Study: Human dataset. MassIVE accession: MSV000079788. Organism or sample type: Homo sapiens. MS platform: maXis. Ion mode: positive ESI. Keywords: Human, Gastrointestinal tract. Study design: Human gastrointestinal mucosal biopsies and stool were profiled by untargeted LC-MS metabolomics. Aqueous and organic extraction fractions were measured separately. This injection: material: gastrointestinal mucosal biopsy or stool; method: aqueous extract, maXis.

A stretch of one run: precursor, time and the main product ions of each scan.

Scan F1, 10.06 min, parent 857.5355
productMz <- c(169.0263, 339.2900, 407.2512, 112.9983, 433.2737, 170.0293, 265.2520, 313.2740, 823.5275, 299.2897, 129.0997, 187.0372, 473.2688, 159.0948, 169.0605, 522.8085, 195.1228, 263.2403, 111.1204, 155.0127, 314.2795, 184.9299)
ab <- c(100, 17, 14, 12, 10, 10, 7, 7, 7, 6, 6, 6, 6, 6, 5, 4, 4, 4, 4, 4, 4, 4)

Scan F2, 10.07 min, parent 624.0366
productMz <- c(622.0333, 540.0083, 477.9917, 558.0187, 393.9709)
ab <- c(100, 12, 5, 5, 4)

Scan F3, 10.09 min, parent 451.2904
productMz <- c(339.2957, 169.0290, 113.0019, 340.2987, 187.0397, 170.0314, 121.1030, 135.1189, 265.2572, 109.1026, 107.0867)
ab <- c(100, 97, 63, 27, 10, 6, 5, 5, 5, 5, 4)

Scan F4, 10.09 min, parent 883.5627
productMz <- c(169.0282, 339.2928, 433.2767, 113.0023, 473.2740, 265.2590, 170.0305, 120.0834)
ab <- c(100, 27, 16, 8, 7, 6, 5, 4)

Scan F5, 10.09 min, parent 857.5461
productMz <- c(169.0284, 339.2961, 407.2631, 113.0022, 313.2748, 433.2765, 447.2593, 187.0430, 129.1027, 565.3842, 718.4061, 120.0840, 473.2744, 434.2859, 277.1094, 708.4590, 339.2007, 692.0365, 157.1208, 451.2848, 187.0907, 302.1346)
ab <- c(100, 26, 21, 16, 14, 14, 9, 8, 8, 7, 6, 6, 6, 6, 6, 6, 6, 5, 5, 5, 5, 5)

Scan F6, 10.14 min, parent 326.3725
productMz <- c(326.3714, 186.2182, 149.0232, 187.2219, 118.0110, 69.9078, 224.9786, 199.1153, 285.9446, 147.1161, 192.0929, 308.2922, 280.1989, 125.1269, 185.0261, 123.1138, 275.6984, 135.1182, 188.2211, 269.9688, 167.1321, 279.0819)
ab <- c(100, 22, 2, 2, 2, 2, 2, 2, 2, 2, 1, 1, 1, 1, 1, 1, 1, 1, 1, 1, 1, 1)

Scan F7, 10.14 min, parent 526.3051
productMz <- c(341.2990, 342.3007, 184.0695, 173.0177, 354.2926, 155.0080, 104.1041, 267.2622, 421.2634, 109.0964, 211.9160, 308.2906, 106.0467, 98.9810, 260.0528, 339.2842, 355.2989, 285.9521, 339.9763, 184.0987)
ab <- c(100, 28, 21, 20, 17, 13, 10, 10, 8, 7, 7, 6, 6, 6, 5, 5, 5, 5, 5, 4)

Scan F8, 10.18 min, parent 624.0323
productMz <- c(622.0288, 540.0056, 477.9887, 558.0144, 393.9685)
ab <- c(100, 13, 7, 5, 4)

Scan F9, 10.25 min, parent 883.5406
productMz <- c(169.0251, 473.2605, 339.2888, 474.2662, 433.2733, 461.2648, 112.9972, 447.2495, 341.2957, 170.0249, 431.2516, 696.3422, 187.0369, 284.1998, 139.0814, 134.9806, 471.2555)
ab <- c(100, 52, 22, 20, 17, 12, 10, 9, 6, 6, 5, 5, 5, 5, 4, 4, 4)

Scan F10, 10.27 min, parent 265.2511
productMz <- c(150.9454, 168.9567, 136.9308, 118.9192, 186.9644, 210.9678, 204.9729, 87.9418, 225.9873, 192.9006, 151.1427, 222.9020, 184.9338, 163.0451, 187.9630, 251.0801, 152.9361, 208.9817, 249.2565, 111.0776, 121.1032, 206.9711)
ab <- c(100, 42, 31, 26, 22, 16, 14, 11, 11, 11, 10, 10, 10, 10, 10, 10, 9, 9, 9, 9, 9, 9)

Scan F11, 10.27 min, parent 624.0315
productMz <- c(622.0275, 540.0047, 558.0139, 477.9868)
ab <- c(100, 12, 5, 4)

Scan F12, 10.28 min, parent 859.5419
productMz <- c(169.0241, 339.2865, 433.2662, 113.0003, 340.2868, 409.2665, 120.0799, 170.0255, 313.2689, 434.2681, 449.2640, 411.2781, 187.0351, 407.2485, 447.2504, 265.2509, 473.2670)
ab <- c(100, 69, 16, 14, 14, 10, 9, 9, 9, 8, 6, 6, 6, 6, 5, 5, 4)

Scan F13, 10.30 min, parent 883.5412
productMz <- c(473.2627, 169.0244, 474.2632, 433.2671, 461.2632, 339.2869, 112.9973, 431.2532, 475.2645, 134.9796, 120.0800, 432.2550, 447.2459, 129.0989, 151.1500, 340.2875, 258.1436, 170.0286, 505.1786, 495.2611, 187.0402, 379.2797)
ab <- c(100, 86, 31, 23, 14, 12, 10, 9, 7, 7, 7, 6, 6, 6, 5, 5, 5, 5, 5, 5, 5, 5)

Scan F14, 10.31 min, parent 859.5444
productMz <- c(169.0247, 339.2880, 340.2909, 433.2661, 112.9978, 409.2693, 447.2477, 170.0277, 187.0341, 129.1019, 297.2790, 407.2455, 434.2651, 265.2511, 327.2872, 411.2800, 473.2544, 341.3084, 299.2980, 449.2474)
ab <- c(100, 50, 19, 17, 15, 13, 11, 8, 8, 6, 6, 6, 6, 5, 5, 5, 4, 4, 4, 4)

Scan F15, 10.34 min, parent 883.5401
productMz <- c(473.2593, 169.0242, 474.2647, 433.2677, 339.2883, 447.2454, 475.2701, 431.2490, 112.9978, 461.2593, 265.2547, 170.0278, 120.0807, 432.2567, 421.2635, 463.2050, 209.0189, 469.2285)
ab <- c(100, 61, 29, 15, 13, 11, 10, 9, 8, 7, 5, 4, 4, 4, 4, 4, 4, 4)

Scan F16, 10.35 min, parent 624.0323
productMz <- c(622.0272, 540.0039, 477.9880, 558.0154)
ab <- c(100, 13, 5, 4)

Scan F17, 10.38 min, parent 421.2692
productMz <- c(169.0244, 112.9996, 155.0077, 313.2733, 275.0379, 98.9828, 185.0763, 135.1176, 115.0022, 129.0150, 279.0955, 168.1380, 150.0865, 170.0292, 131.0814, 313.3104, 156.0055)
ab <- c(100, 72, 20, 17, 10, 9, 8, 8, 8, 5, 5, 5, 5, 5, 4, 4, 4)

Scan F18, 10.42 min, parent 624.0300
productMz <- c(622.0286, 540.0053, 477.9871, 558.0145, 393.9687)
ab <- c(100, 13, 7, 5, 4)

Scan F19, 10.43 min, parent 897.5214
productMz <- c(473.2616, 169.0246, 339.2868, 447.2461, 433.2718, 474.2663, 337.2699, 112.9994, 448.2491, 265.2511, 313.2660, 461.2662, 489.2242, 134.9786, 462.2682, 247.2413, 434.2704, 340.2889, 149.1310, 475.2747)
ab <- c(100, 76, 73, 62, 28, 20, 17, 16, 15, 10, 8, 8, 6, 6, 5, 5, 5, 5, 4, 4)

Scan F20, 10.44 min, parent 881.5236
productMz <- c(473.2620, 169.0244, 474.2638, 433.2697, 339.2873, 475.2726, 431.2539, 471.2463, 447.2466, 134.9784, 112.9998, 432.2541, 286.1334, 187.0350, 120.0836, 716.4410, 327.2871, 340.2921)
ab <- c(100, 31, 24, 18, 16, 12, 10, 9, 7, 6, 6, 5, 5, 5, 4, 4, 4, 4)

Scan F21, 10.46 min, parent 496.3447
productMz <- c(339.2914, 169.0263, 322.3493, 184.0746, 113.0019, 155.0129, 340.2932, 369.2982, 323.3571, 465.2258, 463.2172, 150.9496, 494.3790, 340.3642, 367.3092, 464.2299, 156.9654, 313.2762, 265.2523, 95.0891, 342.3134, 332.0312)
ab <- c(100, 80, 78, 44, 39, 33, 32, 23, 21, 18, 17, 15, 14, 14, 14, 14, 14, 13, 13, 13, 11, 11)

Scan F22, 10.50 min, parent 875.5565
productMz <- c(169.0285, 339.2941, 313.2787, 433.2807, 314.2818, 340.2978, 170.0324, 187.0383, 327.2931, 469.2408, 407.2654, 495.2515, 239.2417, 120.0831, 180.1145, 265.2606, 471.2580, 113.0008, 448.2527, 159.1054, 461.2718, 424.2772)
ab <- c(100, 50, 36, 13, 11, 10, 10, 9, 9, 8, 7, 6, 6, 6, 6, 5, 5, 5, 5, 5, 5, 5)

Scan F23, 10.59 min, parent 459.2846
productMz <- c(457.3473, 327.2869, 459.2818, 112.9966, 169.0234, 191.0056, 134.9789, 457.2679, 365.2994, 442.2123, 213.0941, 121.1034, 151.0770, 231.2081, 116.9698, 155.0165, 325.2767, 336.9821, 419.8905, 104.9323, 457.4131, 188.0205)
ab <- c(100, 51, 45, 29, 27, 22, 21, 20, 16, 14, 13, 12, 11, 11, 10, 10, 10, 10, 10, 10, 10, 10)

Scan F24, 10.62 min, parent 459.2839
productMz <- c(457.3469, 459.2787, 169.0247, 327.2828, 134.9800, 363.2794, 457.2687, 191.0051, 209.0155, 328.2953, 135.1178, 365.3008, 112.9993, 150.9451, 429.2362, 162.1379, 441.2822, 297.1971, 177.0454, 206.0212, 138.1360, 225.1279)
ab <- c(100, 42, 40, 32, 27, 24, 15, 15, 15, 12, 10, 9, 9, 8, 8, 8, 8, 8, 8, 7, 7, 7)

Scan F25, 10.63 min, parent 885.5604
productMz <- c(169.0255, 339.2876, 341.3025, 112.9987, 475.2788, 473.2621, 431.2489, 340.2878, 170.0283, 435.2807, 187.0353, 433.2673, 447.2454, 448.2545, 474.2643, 337.2748, 134.9803, 476.2801, 434.2743, 137.1322, 524.3016, 129.1009)
ab <- c(100, 46, 20, 18, 18, 18, 15, 14, 14, 13, 12, 12, 11, 9, 9, 8, 8, 7, 7, 6, 6, 6)

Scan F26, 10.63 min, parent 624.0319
productMz <- c(622.0286, 540.0048, 477.9879)
ab <- c(100, 13, 6)

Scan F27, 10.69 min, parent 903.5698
productMz <- c(341.3035, 169.0251, 339.2877, 435.2856, 342.3064, 340.2922, 433.2697, 187.0366, 447.2456, 434.2714, 112.9988, 473.2642, 436.2858, 171.0303, 497.2629, 170.0285, 448.2467, 475.2759, 343.3120, 457.2648)
ab <- c(100, 98, 55, 24, 21, 15, 15, 9, 8, 8, 7, 7, 7, 5, 5, 5, 5, 5, 5, 4)

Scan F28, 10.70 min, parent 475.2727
productMz <- c(475.2722, 341.2990, 134.9779, 473.2581, 342.3049, 339.2826, 169.0227, 209.0151, 112.9969, 381.2876, 340.2899, 365.2974, 380.2795, 382.2936, 379.2773, 176.9863, 443.2440, 267.2671, 343.3055, 95.0833, 473.3031, 363.2816)
ab <- c(100, 73, 49, 42, 20, 19, 19, 14, 12, 12, 10, 9, 8, 8, 7, 6, 6, 6, 6, 5, 5, 5)

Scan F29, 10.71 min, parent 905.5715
productMz <- c(341.2994, 169.0233, 339.2826, 342.3032, 435.2807, 112.9973, 187.0332, 475.2719, 340.2873, 473.2586, 433.2669, 170.0261, 436.2831, 457.2599)
ab <- c(100, 85, 27, 23, 21, 11, 10, 8, 8, 8, 7, 6, 6, 5)

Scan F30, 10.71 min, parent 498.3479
productMz <- c(341.2994, 169.0236, 112.9986, 156.9628, 187.0311, 184.0682, 342.3029, 339.2827, 215.1801, 109.0991, 340.2912, 465.2280, 124.9359, 435.2915, 99.1109, 351.0652, 133.0903, 495.2350, 387.2071, 120.8701, 135.1154, 170.0227)
ab <- c(100, 59, 33, 33, 25, 20, 16, 16, 12, 12, 11, 11, 10, 9, 9, 8, 8, 8, 8, 7, 7, 7)

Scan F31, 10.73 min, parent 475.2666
productMz <- c(475.2667, 341.2943, 134.9786, 209.0125, 473.2484, 339.2761, 381.2863, 342.2986, 365.2900, 176.9869, 169.0200, 112.9957, 340.2859, 443.2388, 457.2582, 285.2696, 343.3052, 366.2947, 147.1084, 95.0833, 135.1148, 97.0975)
ab <- c(100, 64, 36, 20, 20, 15, 14, 12, 11, 10, 8, 7, 5, 5, 4, 4, 4, 4, 3, 3, 3, 3)

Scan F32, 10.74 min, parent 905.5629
productMz <- c(341.2953, 169.0208, 342.2984, 435.2742, 339.2788, 112.9965, 187.0302, 475.2660, 170.0241, 340.2824, 473.2507, 436.2784, 433.2580, 457.2581)
ab <- c(100, 93, 31, 27, 23, 10, 8, 8, 7, 6, 6, 6, 6, 5)

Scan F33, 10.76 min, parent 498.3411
productMz <- c(341.2946, 169.0204, 112.9957, 342.3005, 156.9598, 465.2185, 339.2781, 187.0292, 184.0658, 327.2827, 94.9848, 134.9752, 212.9825, 267.2592, 285.2683, 95.0846, 170.0244, 173.0198, 435.2719, 496.2263, 111.1377, 197.2269)
ab <- c(100, 48, 24, 22, 17, 16, 13, 11, 10, 9, 8, 7, 7, 7, 6, 5, 5, 5, 5, 5, 5, 4)

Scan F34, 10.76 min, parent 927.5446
productMz <- c(475.2671, 476.2686, 473.2513, 474.2554, 134.9773, 341.2941, 477.2723)
ab <- c(100, 29, 28, 10, 8, 8, 5)

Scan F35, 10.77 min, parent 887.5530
productMz <- c(169.0208, 341.2943, 435.2741, 112.9958, 187.0312, 342.2971, 475.2677, 339.2813, 437.2881)
ab <- c(100, 28, 16, 13, 7, 6, 6, 6, 6)

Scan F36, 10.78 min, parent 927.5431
productMz <- c(475.2661, 476.2688, 473.2491, 134.9777, 341.2950, 474.2540, 477.2704)
ab <- c(100, 26, 21, 7, 6, 6, 4)

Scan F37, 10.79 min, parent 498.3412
productMz <- c(341.2937, 169.0205, 112.9978, 342.2980, 104.1037, 339.2797, 184.0679, 170.0248, 156.9611, 267.2582, 109.0991, 117.0828, 465.2221, 187.0308, 435.2654, 340.2788, 473.2421, 343.3055, 212.9831, 467.2797, 94.9860, 433.2592)
ab <- c(100, 88, 56, 21, 11, 11, 9, 9, 9, 8, 8, 7, 7, 7, 6, 5, 5, 5, 5, 5, 5, 5)

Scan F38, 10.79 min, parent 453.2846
productMz <- c(169.0209, 341.2954, 112.9963, 342.2986, 339.2797, 187.0306, 340.2817, 285.2708)
ab <- c(100, 95, 61, 20, 14, 6, 6, 5)

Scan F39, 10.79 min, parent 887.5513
productMz <- c(169.0210, 341.2950, 435.2726, 112.9958, 187.0307, 475.2668, 339.2782, 342.2973, 170.0250, 436.2768, 476.2669, 433.2548)
ab <- c(100, 35, 17, 11, 9, 8, 7, 7, 6, 6, 4, 4)

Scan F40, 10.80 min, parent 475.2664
productMz <- c(475.2661, 341.2950, 134.9766, 209.0116, 473.2484, 381.2868, 342.2972, 176.9861, 457.2534, 365.2946, 112.9949, 169.0203, 443.2424, 339.2760, 267.2590, 340.2821, 343.2979, 382.2892, 379.2763, 285.2705)
ab <- c(100, 57, 33, 20, 10, 8, 8, 6, 6, 5, 5, 5, 4, 4, 4, 3, 3, 3, 3, 3)

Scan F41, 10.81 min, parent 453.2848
productMz <- c(169.0210, 341.2950, 112.9966, 342.2981, 339.2796, 187.0310, 170.0243)
ab <- c(100, 92, 52, 16, 10, 8, 5)

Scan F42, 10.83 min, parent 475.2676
productMz <- c(475.2678, 341.2957, 134.9777, 209.0134, 473.2489, 342.2973, 381.2864, 176.9863, 339.2777, 343.2994, 382.2914, 379.2745, 457.2520, 443.2379, 285.2700, 95.0822)
ab <- c(100, 50, 34, 14, 13, 13, 6, 5, 4, 4, 3, 3, 3, 3, 3, 2)

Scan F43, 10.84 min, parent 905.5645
productMz <- c(341.2957, 169.0211, 435.2747, 342.2990, 339.2795, 436.2783, 112.9959, 187.0316, 170.0239, 475.2670)
ab <- c(100, 79, 29, 20, 11, 9, 7, 7, 5, 4)

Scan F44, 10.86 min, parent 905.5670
productMz <- c(341.2967, 169.0215, 435.2761, 342.3000, 339.2807, 187.0320, 436.2801, 475.2671, 112.9970, 170.0246)
ab <- c(100, 91, 33, 20, 12, 9, 8, 7, 7, 4)

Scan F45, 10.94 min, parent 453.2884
productMz <- c(341.2982, 169.0223, 112.9973, 342.3012, 187.0321, 339.2832, 170.0255)
ab <- c(100, 97, 60, 19, 8, 7, 5)

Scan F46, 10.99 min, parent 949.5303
productMz <- c(497.2503, 498.2542, 341.2964, 495.2345, 435.2771, 169.0224, 475.2675, 465.2251, 499.2600)
ab <- c(100, 25, 10, 9, 8, 6, 5, 5, 4)

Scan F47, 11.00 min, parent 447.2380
productMz <- c(112.9966, 313.2653, 447.2364, 339.2784, 169.0234, 134.9786, 337.2654, 209.0144, 445.2590, 257.2422, 314.2649, 429.2242, 187.0340, 369.2977, 109.0988, 123.1174, 48.9747, 243.0456, 94.9920, 311.7054, 319.1509, 189.1659)
ab <- c(100, 97, 92, 82, 75, 44, 43, 34, 32, 21, 21, 19, 19, 17, 16, 16, 15, 15, 15, 14, 14, 14)

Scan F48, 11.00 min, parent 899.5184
productMz <- c(475.2678, 447.2377, 169.0213, 341.2952, 339.2806, 476.2724, 448.2407, 187.0303, 473.2516, 337.2641, 497.2518, 433.2628, 313.2628, 435.2756, 134.9780, 343.1850, 112.9973, 445.2573, 447.3114)
ab <- c(100, 71, 53, 48, 33, 32, 27, 11, 11, 9, 7, 7, 6, 5, 5, 5, 4, 4, 4)

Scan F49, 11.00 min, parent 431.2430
productMz <- c(169.0221, 158.9721, 112.9968, 275.0312, 160.9690, 129.0660, 277.0287, 159.9762, 94.9869, 431.2469, 276.0362, 161.9718, 196.9858, 151.0104)
ab <- c(100, 100, 65, 45, 39, 33, 13, 10, 8, 7, 6, 5, 4, 4)

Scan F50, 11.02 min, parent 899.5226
productMz <- c(447.2393, 169.0217, 475.2692, 341.2973, 339.2820, 476.2734, 448.2431, 473.2530, 433.2623, 435.2765, 112.9966, 134.9797, 337.2677, 313.2686, 477.2748, 340.2883, 342.2977, 187.0342, 265.2515, 449.2417, 121.0997, 445.2159)
ab <- c(100, 97, 88, 57, 39, 31, 17, 13, 11, 11, 10, 10, 8, 8, 7, 7, 7, 6, 6, 5, 5, 5)

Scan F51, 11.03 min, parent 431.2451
productMz <- c(169.0217, 158.9728, 112.9970, 160.9689, 275.0332, 129.0674, 159.9756, 277.0298, 276.0341, 431.2477, 95.0835, 130.0697, 94.9886)
ab <- c(100, 90, 80, 39, 24, 15, 11, 9, 9, 6, 6, 5, 4)

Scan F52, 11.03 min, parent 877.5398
productMz <- c(169.0222, 341.2982, 313.2675, 435.2765, 342.3017, 407.2440, 314.2690, 475.2687, 187.0347, 497.2490, 436.2838, 408.2470, 339.2823, 170.0242, 112.9953, 94.9866, 476.2746, 337.2021, 315.2712, 343.3031, 257.2370, 259.1393)
ab <- c(100, 72, 46, 22, 22, 17, 15, 11, 10, 9, 9, 8, 7, 7, 5, 5, 5, 5, 5, 4, 4, 4)

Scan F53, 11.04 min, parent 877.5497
productMz <- c(169.0241, 341.3012, 313.2706, 407.2514, 435.2802, 112.9969, 342.3039, 314.2727, 170.0274, 475.2746, 497.2519, 437.2865, 436.2860, 343.3040, 498.2579, 408.2499, 313.3119, 187.0322, 457.2661)
ab <- c(100, 48, 44, 22, 20, 14, 14, 9, 7, 7, 7, 6, 6, 6, 6, 5, 5, 5, 4)

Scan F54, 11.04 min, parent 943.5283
productMz <- c(491.2481, 943.5325, 495.2428, 497.2574, 341.3004, 603.2271, 169.0259, 492.2496, 477.2870, 475.2743, 476.2834, 677.2709, 585.2207, 337.2715, 224.9793, 322.9476, 473.2451, 435.2803, 491.3168, 493.2623, 893.4828, 477.2271)
ab <- c(100, 84, 77, 70, 61, 41, 30, 29, 24, 22, 21, 21, 20, 20, 18, 18, 16, 16, 16, 15, 15, 15)

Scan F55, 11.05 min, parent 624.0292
productMz <- c(622.0249, 539.9998, 477.9851, 558.0108, 455.9844)
ab <- c(100, 14, 6, 4, 4)

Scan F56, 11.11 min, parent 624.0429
productMz <- c(622.0382, 540.0132, 477.9952, 393.9739, 558.0234)
ab <- c(100, 12, 5, 4, 4)

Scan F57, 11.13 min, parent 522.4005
productMz <- c(350.3827, 184.0758, 351.3875, 341.3119, 504.3910, 368.3943, 522.3956, 155.0130, 339.2893, 169.0282, 448.3566, 210.9964, 367.3280, 369.3974, 285.2784, 181.7987, 352.3807, 449.3654, 193.1059, 504.4192, 100.9330, 354.3041)
ab <- c(100, 33, 32, 29, 23, 19, 17, 15, 15, 15, 15, 13, 13, 12, 11, 11, 11, 10, 10, 10, 10, 10)

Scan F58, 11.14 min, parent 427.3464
productMz <- c(427.3463, 313.2787, 169.0289, 113.0009, 314.2834, 349.2802, 94.9904, 191.0095, 210.9415, 119.0905, 188.0348, 170.0310, 95.0835, 72.0773, 213.0456, 114.0386, 159.9813, 113.9834, 384.3024, 240.9922, 249.0731, 197.9592)
ab <- c(100, 70, 65, 58, 33, 15, 10, 10, 10, 10, 8, 8, 8, 7, 7, 7, 7, 7, 7, 7, 7, 7)

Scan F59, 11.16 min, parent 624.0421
productMz <- c(622.0374, 540.0129, 477.9949)
ab <- c(100, 13, 6)

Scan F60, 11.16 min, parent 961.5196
productMz <- c(341.3061, 509.2231, 342.3109, 392.9680, 242.9598, 333.9401, 351.9421, 940.4930, 961.5066, 603.1996, 334.9394, 621.2119, 659.2292, 410.9744, 169.0273, 260.9649, 493.2127, 367.3265, 510.2198, 343.3206, 354.9570, 222.9499)
ab <- c(100, 52, 42, 36, 32, 30, 29, 29, 28, 26, 25, 24, 23, 21, 21, 21, 21, 20, 18, 18, 17, 17)

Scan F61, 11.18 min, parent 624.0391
productMz <- c(622.0357, 540.0109, 477.9942, 558.0213)
ab <- c(100, 14, 6, 5)

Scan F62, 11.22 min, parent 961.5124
productMz <- c(341.3053, 659.2266, 677.2275, 511.2242, 336.9410, 961.5151, 507.2151, 392.9657, 242.9569, 475.2861, 512.2117, 510.2255, 334.9425, 605.1920, 509.2163, 945.4956, 169.0284, 389.9604, 603.1984, 621.2097, 410.9793, 508.2101)
ab <- c(100, 21, 20, 16, 16, 14, 14, 13, 13, 12, 12, 12, 12, 12, 12, 12, 11, 11, 11, 11, 10, 10)

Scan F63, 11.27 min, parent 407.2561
productMz <- c(169.0257, 113.0003, 170.0317, 367.2888, 271.1739, 179.9890, 120.0801, 282.1206, 140.1108, 285.1101, 91.0508, 127.9871, 146.0238, 215.0583, 94.9925, 147.1189, 109.1000, 208.1733, 217.0628, 248.0449, 127.1071, 210.9358)
ab <- c(100, 84, 11, 7, 6, 6, 6, 6, 6, 6, 6, 6, 6, 6, 5, 5, 5, 5, 5, 5, 5, 5)
